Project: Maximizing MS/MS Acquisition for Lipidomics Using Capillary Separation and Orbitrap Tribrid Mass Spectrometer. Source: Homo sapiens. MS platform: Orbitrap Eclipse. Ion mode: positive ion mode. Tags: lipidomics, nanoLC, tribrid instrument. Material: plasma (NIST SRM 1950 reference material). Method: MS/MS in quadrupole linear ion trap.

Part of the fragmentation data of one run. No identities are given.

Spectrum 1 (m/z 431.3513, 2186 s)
>50%: 166.9440
20-50%: 150.9940 / 165.0710 / 166.1430 / 217.1560 / 360.9661
5-20%: 57.0190 / 68.9810 / 70.9930 / 73.0170 / 90.9430 / 148.9120 / 179.0480 / 181.1460 / 192.9850 / 207.1460 / 343.1400 / 413.4330

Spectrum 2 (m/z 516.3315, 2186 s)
>50%: 102.1261
20-50%: 119.0330 / 327.2460 / 355.2850
5-20%: 85.0370 / 109.0551 / 414.9640 / 498.4861 / 499.2641
<5%: 89.0390 / 101.0750 / 121.1111 / 127.1330 / 403.1871 / 415.4310 / 427.3150 / 442.3421 / 460.3600

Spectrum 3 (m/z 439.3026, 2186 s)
>50%: 327.0490 / 383.1060 / 439.3000
5-20%: 56.9460 / 379.3191
<5%: 67.0081 / 80.9590 / 83.0521 / 101.0181 / 120.9740 / 123.0661 / 133.1421 / 229.2140 / 241.0840 / 251.8521 / 345.0390 / 403.3140 / 421.3181

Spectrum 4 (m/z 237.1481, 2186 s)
>50%: 56.9350 / 58.9700 / 92.9800 / 95.0540 / 109.1000 / 121.0230 / 135.0320 / 219.0660 / 220.1330
20-50%: 97.1080 / 111.0121 / 131.1460 / 132.9941 / 140.9780 / 149.0230 / 159.0120 / 161.0510 / 177.1841

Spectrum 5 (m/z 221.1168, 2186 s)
>50%: 73.0240 / 73.9041 / 91.0591 / 92.0330
20-50%: 180.1270
5-20%: 86.8970 / 87.9631 / 94.9551 / 96.1021 / 133.9991 / 137.9940 / 152.0980 / 162.1460 / 165.1030 / 166.0430 / 176.0051 / 193.9771 / 204.0861

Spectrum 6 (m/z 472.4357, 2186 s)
>50%: 102.0470 / 231.1930 / 356.7340
20-50%: 74.0170 / 213.0681 / 361.8141 / 384.8440 / 388.7000
5-20%: 70.9970 / 106.0351 / 109.0530 / 159.0960 / 166.8871 / 184.1270 / 371.9300 / 399.9160 / 428.4330 / 430.9460

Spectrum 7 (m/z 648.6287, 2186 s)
>50%: 264.2771
20-50%: 262.2320 / 280.3440 / 630.5811
5-20%: 109.1141 / 252.1940 / 264.7440 / 265.1570 / 278.2210 / 282.3181 / 356.3950 / 396.0331 / 506.8500 / 548.7330 / 581.0330 / 612.6000
<5%: 279.1530 / 549.1200

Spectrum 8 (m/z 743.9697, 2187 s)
>50%: 496.8850 / 511.8330 / 538.9141 / 620.8290
20-50%: 412.6840 / 454.8210 / 469.7200
5-20%: 183.9560 / 384.6910 / 399.6870 / 413.0591 / 426.8790 / 428.0500 / 470.1471 / 510.9420 / 525.9110 / 578.7991 / 701.8870

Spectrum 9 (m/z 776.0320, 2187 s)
>50%: 428.8151 / 513.0110 / 516.8100
20-50%: 386.8850 / 470.9141 / 485.8011 / 544.8460 / 580.9660 / 607.9711 / 718.0030
5-20%: 358.8070 / 443.7600 / 511.9120 / 515.7551 / 528.7681 / 545.2460 / 554.9481 / 593.9540

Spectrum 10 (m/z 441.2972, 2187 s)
>50%: 99.0691
20-50%: 352.1450
5-20%: 159.0111 / 181.1221 / 381.0960
<5%: 54.9770 / 56.9851 / 82.9660 / 95.0260 / 97.1060 / 102.1090 / 111.0211 / 127.0910 / 135.1580 / 199.0900 / 315.2491 / 384.9300 / 423.4850

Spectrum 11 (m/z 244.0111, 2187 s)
>50%: 54.9470 / 83.0291
20-50%: 72.9850
5-20%: 112.0211 / 159.9720 / 216.1000 / 226.1000
<5%: 56.9520 / 58.0280 / 69.0260 / 84.9470 / 97.0920 / 114.0070 / 130.0250 / 131.9901 / 169.9780 / 188.0620 / 191.0181

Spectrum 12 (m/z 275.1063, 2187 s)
>50%: 105.0621 / 197.0901
20-50%: 56.9390 / 123.0561
5-20%: 109.0930 / 111.0670 / 121.0700 / 133.0340 / 135.0130 / 147.0721 / 149.1110 / 159.0510 / 161.1130 / 165.0300 / 173.0610 / 201.0921 / 256.9050 / 257.3160

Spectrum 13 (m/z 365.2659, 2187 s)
>50%: 56.9620 / 82.9480 / 95.0200 / 97.0361 / 109.1110 / 305.2891 / 329.1030 / 347.1330
20-50%: 58.9990 / 69.0100 / 81.0090 / 137.0950 / 148.9431 / 150.9530 / 173.0461 / 196.8980 / 258.8801 / 309.2090

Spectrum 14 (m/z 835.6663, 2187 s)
>50%: 184.0921 / 652.6270
20-50%: 776.6071
5-20%: 86.0431 / 146.9850 / 185.0520
<5%: 86.9840 / 630.5610 / 653.4200 / 777.1100

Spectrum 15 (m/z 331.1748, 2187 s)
>50%: 98.9510
5-20%: 54.9180 / 57.0170 / 85.0591 / 90.9620 / 95.0861 / 108.0340 / 109.0700 / 123.0771 / 137.0390 / 149.1870 / 161.0640 / 174.8690 / 228.9750 / 257.1640 / 270.9670 / 313.3150
<5%: 97.0941

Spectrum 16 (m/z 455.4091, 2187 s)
>50%: 231.0670
20-50%: 71.0850
5-20%: 81.0320 / 83.1030 / 111.0741 / 142.9790 / 149.0560 / 167.0750 / 175.0830 / 184.0261 / 201.9591 / 270.1920 / 314.2901 / 315.1251 / 355.2500 / 371.4451 / 372.0010 / 423.2821

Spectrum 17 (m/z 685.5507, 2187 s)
>50%: 570.5090
5-20%: 272.2900 / 356.0670 / 359.0080
<5%: 73.0841 / 81.0231 / 95.0191 / 154.9940 / 226.1981 / 239.2100 / 239.9941 / 284.1330 / 284.9601 / 316.8331 / 355.1971 / 359.8570 / 412.2210 / 571.0580

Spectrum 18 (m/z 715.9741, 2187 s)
>50%: 386.7350 / 428.6971 / 470.8920 / 512.8550
20-50%: 358.7201 / 484.7930 / 516.8210 / 523.7241 / 580.8571 / 608.0240
5-20%: 425.9060 / 427.7310 / 442.9431 / 443.6880 / 524.1821 / 545.0211 / 565.8170 / 593.9500

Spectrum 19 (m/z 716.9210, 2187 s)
>50%: 385.8100 / 427.6760 / 469.8370 / 512.1170
20-50%: 382.7861 / 384.9150 / 400.0331 / 426.7630 / 442.7730 / 484.8741 / 511.6920 / 543.8470 / 580.0060 / 592.9061 / 607.0110
5-20%: 515.7890 / 516.1640 / 522.8701

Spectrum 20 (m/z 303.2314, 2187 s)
>50%: 81.0831 / 94.9950 / 98.9830 / 107.0390 / 121.0470 / 257.1230 / 285.1391
20-50%: 70.9870 / 84.9310 / 93.1310 / 109.0710 / 123.0260 / 135.0320 / 145.0510 / 147.1080 / 160.9421 / 202.1190 / 243.0750

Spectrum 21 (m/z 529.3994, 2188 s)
>50%: 104.1371 / 184.0791
5-20%: 86.1121 / 511.4330
<5%: 103.1021 / 124.9961 / 258.1400 / 284.7450 / 473.3790 / 511.8430

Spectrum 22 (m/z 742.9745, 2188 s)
>50%: 183.9760 / 537.8140 / 619.8221
20-50%: 412.1220 / 453.9110 / 468.8531 / 495.8210 / 510.7600 / 620.1750
5-20%: 355.8400 / 383.6770 / 411.7401 / 440.8150 / 482.8071 / 509.8501 / 524.8210 / 537.0240 / 577.8450

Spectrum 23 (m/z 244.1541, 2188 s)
>50%: 54.9670 / 83.0680
20-50%: 72.9831 / 159.9470
5-20%: 131.9540 / 153.1481 / 157.9621 / 170.1340 / 180.1500 / 187.9160 / 198.1541 / 216.0110 / 226.1030
<5%: 56.9590 / 111.9611 / 121.0841 / 163.1510 / 188.2231

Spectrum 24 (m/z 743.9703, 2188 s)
>50%: 184.0880 / 286.3380
5-20%: 184.9690 / 471.8800 / 498.9560 / 513.6981 / 514.0881 / 540.9521 / 622.7330 / 623.0900
<5%: 85.9950 / 386.7480 / 414.7510 / 429.9871 / 456.7000 / 539.6640 / 579.7921 / 581.0140

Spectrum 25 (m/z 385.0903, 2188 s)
>50%: 225.0510 / 356.7491
20-50%: 221.0271 / 238.9920
5-20%: 72.9701 / 91.0171 / 99.0601 / 102.1340 / 149.0290 / 167.0361 / 227.0190 / 295.0920 / 299.0331
<5%: 123.1390 / 201.8940 / 243.9140 / 281.0100 / 334.7830

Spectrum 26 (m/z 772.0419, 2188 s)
>50%: 184.0990 / 221.1220 / 225.0250 / 239.0130 / 298.9481
20-50%: 149.0280 / 167.0590 / 295.0230 / 369.1090
5-20%: 72.9671 / 227.1090 / 280.9931 / 299.3550 / 313.0520 / 422.7801 / 506.8990 / 538.8201 / 574.7291

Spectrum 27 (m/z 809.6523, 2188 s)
>50%: 184.0051
5-20%: 86.0910 / 146.9261 / 185.0621 / 626.6271 / 750.6061
<5%: 124.9660 / 604.5530 / 625.5350

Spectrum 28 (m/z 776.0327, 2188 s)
>50%: 471.8141 / 513.9290 / 608.9310 / 718.9510
20-50%: 355.0251 / 387.7450 / 444.7790 / 486.8450 / 512.8931 / 513.4050 / 517.7001 / 524.7731 / 544.9790 / 545.8250 / 582.0521 / 594.9140 / 595.7371 / 718.6430

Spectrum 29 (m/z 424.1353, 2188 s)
>50%: 99.0960
5-20%: 80.9080 / 84.9090 / 88.9760 / 133.0360 / 159.0851 / 239.0560 / 353.9040
<5%: 94.9230 / 110.8710 / 123.0721 / 141.9670 / 151.0920 / 202.0070 / 286.8760 / 352.1220 / 399.3330 / 407.2260

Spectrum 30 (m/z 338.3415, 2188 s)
>50%: 56.9811 / 83.1190 / 100.0670
20-50%: 68.9820 / 71.0530 / 88.0211 / 97.0920 / 111.0870 / 149.0820 / 165.0460 / 182.1481 / 210.1721 / 227.0000 / 249.1271 / 267.2320 / 276.8311 / 283.2491 / 305.3290

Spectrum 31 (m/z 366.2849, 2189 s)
>50%: 56.9601 / 101.0880 / 157.0570
20-50%: 58.9111 / 69.0010 / 81.0950 / 83.0670 / 88.0970 / 95.0740 / 97.0620 / 135.0560 / 284.2060
5-20%: 99.1370 / 115.1341 / 149.1841 / 176.9680 / 331.1671 / 349.3170

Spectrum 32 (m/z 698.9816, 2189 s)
>50%: 149.0270 / 220.9390 / 224.9230 / 239.0290 / 635.0480
20-50%: 167.0320 / 222.0310 / 225.9450 / 240.0490 / 294.8840 / 295.1890 / 296.1590 / 298.9830 / 299.9540 / 369.1810 / 369.9530 / 370.2610 / 556.9560

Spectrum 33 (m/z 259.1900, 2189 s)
>50%: 56.9040 / 69.0460 / 110.9960 / 241.0620
20-50%: 54.9220 / 95.0310 / 99.1320 / 101.0200 / 109.1460 / 121.0641 / 122.8490 / 129.0351 / 135.0680 / 147.1661 / 173.0901 / 175.1261 / 199.0300 / 216.9741

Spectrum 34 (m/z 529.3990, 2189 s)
>50%: 104.1030 / 184.0400
20-50%: 105.0131 / 184.9821 / 512.4521
5-20%: 86.0050 / 102.1160 / 369.1610 / 439.4930
<5%: 73.9850 / 80.8720 / 122.9521 / 145.1580 / 258.2640 / 278.0521 / 390.2620 / 450.5161 / 513.4100

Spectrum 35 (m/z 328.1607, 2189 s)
>50%: 221.0240 / 239.0860
20-50%: 98.9731 / 224.9980
5-20%: 56.9760 / 72.9281 / 91.0020 / 111.1510 / 234.0520
<5%: 71.1010 / 83.0350 / 153.0201 / 154.1310 / 226.9630 / 232.9241 / 238.2471 / 250.8091 / 293.3320

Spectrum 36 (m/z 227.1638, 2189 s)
>50%: 55.0521 / 83.0760
20-50%: 73.0620
<5%: 56.9890 / 66.9970 / 69.0010 / 70.9550 / 81.0930 / 92.9260 / 95.0970 / 100.1131 / 107.0611 / 109.0291 / 121.0640 / 123.0470 / 125.0620 / 171.0100 / 209.1000

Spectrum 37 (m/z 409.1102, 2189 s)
>50%: 229.0400 / 271.0110
5-20%: 57.0080 / 71.0510 / 81.0640 / 97.0320 / 101.0641 / 109.0721 / 111.0201 / 123.0080 / 201.9940 / 230.9541 / 349.1480 / 353.0630 / 354.7000 / 373.2720 / 390.9420 / 391.3290

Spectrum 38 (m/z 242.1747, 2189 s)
>50%: 57.0380 / 81.0470 / 87.9491 / 200.0320
20-50%: 69.0390 / 85.9810 / 95.1141 / 111.0711 / 139.9991 / 179.1330 / 182.0601 / 186.0040 / 213.9980 / 224.0831
5-20%: 154.8831 / 188.0220 / 197.1960 / 198.0850

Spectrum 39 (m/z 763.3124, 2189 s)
>50%: 184.0311
20-50%: 185.0760 / 186.1040
5-20%: 286.2640 / 746.1520
<5%: 86.0461 / 100.1120 / 187.1620 / 301.7120 / 429.6871 / 467.4091 / 468.7421 / 578.3830 / 639.6780 / 640.8390 / 704.7510 / 729.2070 / 746.5710

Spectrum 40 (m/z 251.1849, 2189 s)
>50%: 58.9460 / 196.0690 / 234.1541 / 235.2220
20-50%: 59.9040 / 101.0940 / 224.1471
5-20%: 99.0040 / 130.8740 / 148.8590 / 149.9530 / 150.9790 / 161.1840 / 166.9760 / 178.1180 / 193.0630 / 210.1280 / 220.0810

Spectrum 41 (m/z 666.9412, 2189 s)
>50%: 369.4150 / 648.7250
20-50%: 298.3550 / 458.8440 / 500.8080 / 515.8250 / 542.8610 / 624.8771
5-20%: 280.3340 / 368.4051 / 416.6510 / 431.6561 / 432.1160 / 458.1200 / 473.8850 / 501.2831 / 517.8710 / 649.2131

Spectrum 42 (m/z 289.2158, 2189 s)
>50%: 99.0580 / 289.2191
20-50%: 94.9691 / 121.0430 / 135.0181 / 228.9340 / 271.2520
5-20%: 56.9321 / 81.0260 / 84.9530 / 107.0800 / 109.0490 / 133.1061 / 145.0181 / 149.0030 / 161.0490 / 162.9461 / 175.2010

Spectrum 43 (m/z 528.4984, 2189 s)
>50%: 104.1080 / 184.0341
5-20%: 102.0910 / 511.4280
<5%: 86.0501 / 88.0520 / 103.1150 / 104.9870 / 121.0910 / 123.1151 / 258.0840 / 346.2150 / 403.6730 / 452.3981 / 526.1300

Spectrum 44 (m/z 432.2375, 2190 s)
>50%: 71.0011 / 99.0301 / 119.0680 / 120.0150
20-50%: 85.0770 / 135.1470 / 149.0290
5-20%: 69.0000 / 97.0620 / 111.0150 / 122.9821 / 136.1070 / 141.1840 / 167.0460 / 202.0870 / 203.1170 / 209.0750 / 415.4480

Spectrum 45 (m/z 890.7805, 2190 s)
>50%: 577.5560 / 591.6570 / 617.5600
20-50%: 146.9231 / 279.2680 / 577.2231 / 805.6050
5-20%: 95.0621 / 109.0331 / 123.0720 / 183.9871 / 283.1841 / 507.3900 / 575.4400 / 593.6980 / 622.5740 / 630.4810 / 746.6490

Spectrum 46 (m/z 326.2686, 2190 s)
>50%: 58.9141 / 88.1231 / 241.8150 / 242.1301
20-50%: 57.0630 / 88.9140 / 121.0161 / 165.0370 / 182.9740 / 284.1691 / 308.2740
5-20%: 61.8860 / 95.0450 / 117.0350 / 123.0631 / 128.0410 / 175.0000 / 309.1901

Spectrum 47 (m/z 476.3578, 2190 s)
>50%: 221.0710 / 224.9870 / 239.0341 / 295.0730 / 299.0060 / 369.0920
20-50%: 149.0170 / 166.9890 / 381.2990
5-20%: 72.9410 / 91.0441 / 226.9801 / 281.0161 / 285.0310 / 313.1390 / 355.0020
<5%: 116.9601 / 158.9530

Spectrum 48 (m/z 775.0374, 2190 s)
>50%: 314.3130 / 315.3020
20-50%: 467.9110 / 509.9340 / 541.9360 / 577.9620
5-20%: 183.9900 / 383.7230 / 425.7290 / 466.8390 / 482.9090 / 513.8051 / 526.0140 / 551.9930 / 591.0341 / 604.7540 / 605.1611 / 714.9040

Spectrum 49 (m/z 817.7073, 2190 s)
>50%: 184.0161
5-20%: 185.0401 / 186.0931
<5%: 71.0131 / 125.0770 / 146.8470 / 188.2270 / 400.7310 / 511.1350 / 550.1980 / 634.4990 / 711.9670 / 758.4911 / 758.7980

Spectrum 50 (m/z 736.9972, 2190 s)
>50%: 658.8510
20-50%: 229.0121 / 426.7960 / 463.4600 / 510.8591
5-20%: 183.9330 / 384.9951 / 449.3451 / 458.8481 / 468.7501 / 470.5331 / 484.1780 / 526.3110 / 527.4660 / 552.9910 / 608.9000 / 619.7141 / 620.0470

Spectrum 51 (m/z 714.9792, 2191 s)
>50%: 383.8421 / 467.9160 / 510.0420 / 577.9460 / 605.0140
20-50%: 355.8210 / 383.4150 / 398.8080 / 425.9540 / 440.7550 / 482.8750 / 513.9570 / 541.8420 / 542.2110 / 563.7130 / 590.8630
5-20%: 399.3120 / 514.7621

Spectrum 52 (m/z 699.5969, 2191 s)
>50%: 104.9851 / 221.1910 / 225.0770 / 226.0190 / 239.0670 / 295.0700 / 298.9821
20-50%: 73.0660 / 85.0571 / 97.0390 / 148.9840 / 167.1581 / 222.0431 / 227.0121 / 239.9760 / 296.1431 / 300.0800 / 370.1450

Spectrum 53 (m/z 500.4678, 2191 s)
>50%: 74.0630
5-20%: 185.1620 / 203.1301
<5%: 56.9611 / 58.9231 / 88.0380 / 285.2570 / 306.2901 / 315.1960 / 358.3730 / 386.0570 / 388.2060 / 412.7761 / 429.1970 / 444.1720 / 447.3420 / 482.4371 / 483.3170

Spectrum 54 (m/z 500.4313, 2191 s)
>50%: 74.0540 / 159.0490 / 201.9330
20-50%: 75.0011 / 123.0390 / 285.2541 / 381.2141 / 445.8791 / 451.5061
5-20%: 192.8291 / 203.0310 / 228.2641 / 265.1180 / 439.4951 / 441.4841 / 445.4080 / 483.0921 / 485.4030

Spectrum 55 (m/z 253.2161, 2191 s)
>50%: 56.9880 / 99.0530 / 141.0031 / 197.0830 / 228.9620
20-50%: 68.9930 / 81.0171 / 82.9830 / 95.0571 / 97.0420 / 109.0700 / 123.0321 / 179.1220 / 235.1960
5-20%: 85.0960 / 137.1180 / 151.1520 / 155.0250

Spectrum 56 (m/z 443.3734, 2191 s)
>50%: 221.0960 / 239.0791
20-50%: 149.0770 / 299.1471
5-20%: 68.9990 / 73.0420 / 91.0430 / 98.9781 / 109.1330 / 167.0421 / 184.9811 / 284.9180 / 285.2761 / 354.9471 / 355.3330 / 373.7570
<5%: 357.7831 / 425.2090

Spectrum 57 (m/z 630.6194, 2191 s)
>50%: 262.1950 / 264.2210
20-50%: 612.5870
5-20%: 252.3000 / 280.2460 / 282.2801
<5%: 95.0540 / 109.0821 / 255.2560 / 266.3310 / 356.8811 / 406.6670 / 464.8370 / 507.0650 / 522.1600 / 549.0730 / 600.6860 / 621.8400

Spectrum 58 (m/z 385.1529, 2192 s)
>50%: 227.0910
20-50%: 73.0010 / 149.0941 / 167.0260 / 221.1020 / 223.1220 / 224.9780 / 225.9890 / 239.1230 / 241.0780 / 300.9871 / 358.8980
5-20%: 91.0670 / 98.9301 / 240.0461 / 297.0161 / 331.1421 / 358.4010

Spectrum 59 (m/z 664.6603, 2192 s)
>50%: 496.3120 / 552.3491
20-50%: 264.2350 / 495.2020 / 540.9520 / 608.3920 / 622.9250
5-20%: 278.3100 / 414.7661 / 429.6560 / 439.2650 / 440.1931 / 456.7920 / 471.7271 / 498.6600 / 513.7800 / 514.1691 / 551.3340

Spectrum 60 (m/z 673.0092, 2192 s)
>50%: 380.6670 / 422.7250 / 464.9090 / 506.9761 / 549.0850
20-50%: 352.8830 / 395.7380 / 507.9710 / 521.8320 / 522.2690
5-20%: 123.1300 / 371.0951 / 397.0560 / 423.0951 / 437.8850 / 480.7331 / 520.9340 / 612.9630

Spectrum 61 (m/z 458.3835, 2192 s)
>50%: 127.0871
20-50%: 181.0150 / 203.2000 / 308.2201
5-20%: 56.9770 / 71.0650 / 88.0630 / 95.1240 / 109.0850 / 147.0271 / 185.1210 / 198.9461 / 202.8710 / 315.1020 / 358.7990 / 386.9230 / 402.1331 / 423.4601

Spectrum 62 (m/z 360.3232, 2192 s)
>50%: 56.9800 / 109.1111 / 128.9650 / 185.0390
20-50%: 69.0090 / 71.0521 / 85.0001 / 94.9690 / 97.0960 / 98.9311 / 121.0190 / 135.0761 / 151.1700 / 163.0710 / 175.0331 / 301.1320 / 325.1871 / 343.1371

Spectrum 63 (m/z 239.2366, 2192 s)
>50%: 91.1240 / 221.0890
20-50%: 44.9011 / 56.9880 / 72.9641 / 89.0400 / 104.9870 / 123.0700
5-20%: 59.0460 / 83.0441 / 95.0810 / 97.0940 / 109.0741 / 133.1690 / 137.0240 / 160.9601 / 163.0401 / 182.9521

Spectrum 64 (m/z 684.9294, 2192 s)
>50%: 430.0290
20-50%: 355.0861 / 356.0311 / 358.9901 / 359.7480 / 360.1071 / 411.4030 / 429.0830 / 439.2320 / 467.3181 / 518.7160 / 552.9620 / 621.0040
5-20%: 225.0880 / 298.9301 / 510.8711 / 648.5140 / 666.7410

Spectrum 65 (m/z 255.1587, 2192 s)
>50%: 56.9701 / 69.0000 / 83.0351 / 199.1090
20-50%: 54.9350 / 71.0450 / 84.9070 / 95.0810 / 97.1300 / 107.0211 / 108.9860 / 111.1031 / 121.0110 / 123.0721 / 135.0070 / 157.0470 / 173.1240 / 195.0360

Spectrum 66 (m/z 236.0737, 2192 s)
>50%: 219.0381
20-50%: 57.0131 / 95.0511 / 140.9560 / 180.2060
5-20%: 55.9760 / 57.9040 / 77.0681 / 102.0760 / 104.0090 / 105.0301 / 133.0340 / 135.0491 / 179.0050
<5%: 58.9300 / 106.9941 / 171.1341 / 218.2080

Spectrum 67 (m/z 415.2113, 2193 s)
>50%: 119.0210 / 120.0760
5-20%: 74.0780 / 110.9660 / 345.9190
<5%: 57.0801 / 70.9920 / 73.0250 / 85.0330 / 91.0320 / 101.1320 / 102.0661 / 123.1460 / 128.9641 / 134.9010 / 151.0151 / 216.0480 / 346.2700

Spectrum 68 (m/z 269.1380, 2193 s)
>50%: 56.9581 / 98.9780
20-50%: 54.9990 / 70.9941 / 99.9740 / 158.1180
5-20%: 55.9430 / 80.9600 / 83.0560 / 84.0770 / 95.0760 / 96.9620 / 123.0401 / 154.0570 / 167.9311 / 172.1471 / 214.0751 / 252.9101

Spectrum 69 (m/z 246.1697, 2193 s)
>50%: 69.0390 / 115.0800
20-50%: 82.9830 / 97.0120 / 110.8830 / 123.0750 / 162.0680 / 218.0460
5-20%: 57.0401 / 99.0050 / 108.9831 / 115.9981 / 129.0261 / 131.9790 / 169.1660 / 203.0980 / 203.8690 / 235.8640

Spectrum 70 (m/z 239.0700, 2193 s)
>50%: 91.0611 / 221.0620
20-50%: 56.9661 / 72.9450 / 88.9930 / 104.9901 / 123.1231
5-20%: 68.9980 / 71.0470 / 81.0171 / 82.9640 / 108.9480 / 119.0820 / 133.1130 / 137.0190 / 162.9680 / 165.0090 / 183.1120

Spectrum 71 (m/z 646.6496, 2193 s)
>50%: 278.2470 / 646.6550
20-50%: 264.0891
5-20%: 262.2570 / 266.2281 / 280.0440 / 282.3011 / 296.2410 / 628.7700
<5%: 99.9991 / 109.1200 / 158.9400 / 272.1680 / 278.7040 / 384.3411 / 392.1660 / 452.8351 / 616.6230

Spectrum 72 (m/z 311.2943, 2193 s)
>50%: 221.0850 / 239.0051
20-50%: 91.0320 / 225.0331
5-20%: 56.9351 / 68.9960 / 72.9820 / 83.0291 / 227.1630
<5%: 71.0751 / 97.0410 / 101.0800 / 109.0130 / 111.1060 / 135.0551 / 199.0710 / 226.8370 / 251.0810

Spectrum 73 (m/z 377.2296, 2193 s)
>50%: 102.0770 / 336.1610
20-50%: 135.1540
5-20%: 56.8940 / 60.0680 / 73.0790 / 80.9700 / 85.0450 / 86.9821 / 179.1311 / 184.9370 / 219.1650 / 232.2881 / 248.0330 / 294.1720 / 335.1151 / 343.1300 / 360.2831

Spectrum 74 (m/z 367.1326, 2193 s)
>50%: 101.0851 / 197.0330 / 198.0390
5-20%: 58.9040 / 74.0751 / 85.0460 / 87.0261 / 95.1221 / 109.1470 / 131.0811 / 158.9140 / 213.1911 / 309.1320 / 310.3020 / 349.9350 / 350.2510 / 353.2350 / 353.8621
